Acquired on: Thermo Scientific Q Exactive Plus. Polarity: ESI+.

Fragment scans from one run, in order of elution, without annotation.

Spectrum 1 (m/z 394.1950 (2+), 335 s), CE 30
70.0655 100
230.1131 69
86.0965 38
217.0820 37
72.0812 32
189.0868 28
346.1245 25
120.0807 24
213.0868 18
133.0603 17
261.1598 13
459.2097 11
229.1177 10
233.1652 9
126.0546 8
102.0547 8
87.0554 7
394.1971 6

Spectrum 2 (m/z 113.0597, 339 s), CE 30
69.1454 100

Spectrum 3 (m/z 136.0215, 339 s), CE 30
136.0212 100
68.7560 64
97.4243 42
104.2536 17
133.5887 17
61.4068 15
102.7271 15
68.5983 15
56.7395 13
54.7343 13

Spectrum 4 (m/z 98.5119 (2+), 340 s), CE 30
81.0701 100
79.0545 25
71.0495 16
87.0041 15
72.9376 14
70.0657 13
57.9354 13
53.0392 8
113.9634 8
57.6355 7
116.9942 6
55.0547 6
122.9236 6
76.5786 6
120.1190 6
93.5745 6
52.5609 6
123.7781 6

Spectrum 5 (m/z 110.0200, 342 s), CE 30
79.2867 100
70.5407 95
83.1419 95
94.1794 94
52.5639 90
88.6164 83
95.9697 80
51.3217 78

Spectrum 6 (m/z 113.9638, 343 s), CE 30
97.4226 100
54.8698 89
55.9057 89
60.5228 88
64.7130 88
108.6769 82
61.9409 77
62.7397 76
89.0664 76
92.8019 76

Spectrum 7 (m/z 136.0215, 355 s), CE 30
136.0213 100
69.3008 51
97.4241 28
79.0157 15
94.0741 15
81.5646 14

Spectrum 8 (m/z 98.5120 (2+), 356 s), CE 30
81.0699 100
79.0545 30
68.7583 20
113.9631 14
57.9352 13
55.0548 12
131.9740 11
87.0038 11
70.0656 9
116.9943 8
72.9374 7
53.0392 7
151.8516 6
56.9427 6
93.0213 6
123.0887 5

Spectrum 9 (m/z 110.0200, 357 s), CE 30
69.4487 100
97.4242 65
87.6556 43
59.0957 42
52.2546 40
57.5303 38
50.7702 38

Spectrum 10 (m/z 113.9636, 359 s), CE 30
71.4988 100
80.1322 78
91.7476 66
54.7182 63
97.4265 60

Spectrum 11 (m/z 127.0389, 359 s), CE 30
69.1110 100
69.1072 91
97.4226 58
124.5334 48
87.6695 47
66.0594 44
109.0788 41

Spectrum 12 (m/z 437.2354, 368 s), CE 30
437.2350 100
120.0805 2
86.0962 2
116.0702 1
286.1057 1
426.4284 1
121.0838 1
70.0654 1
197.9846 1
105.0411 1
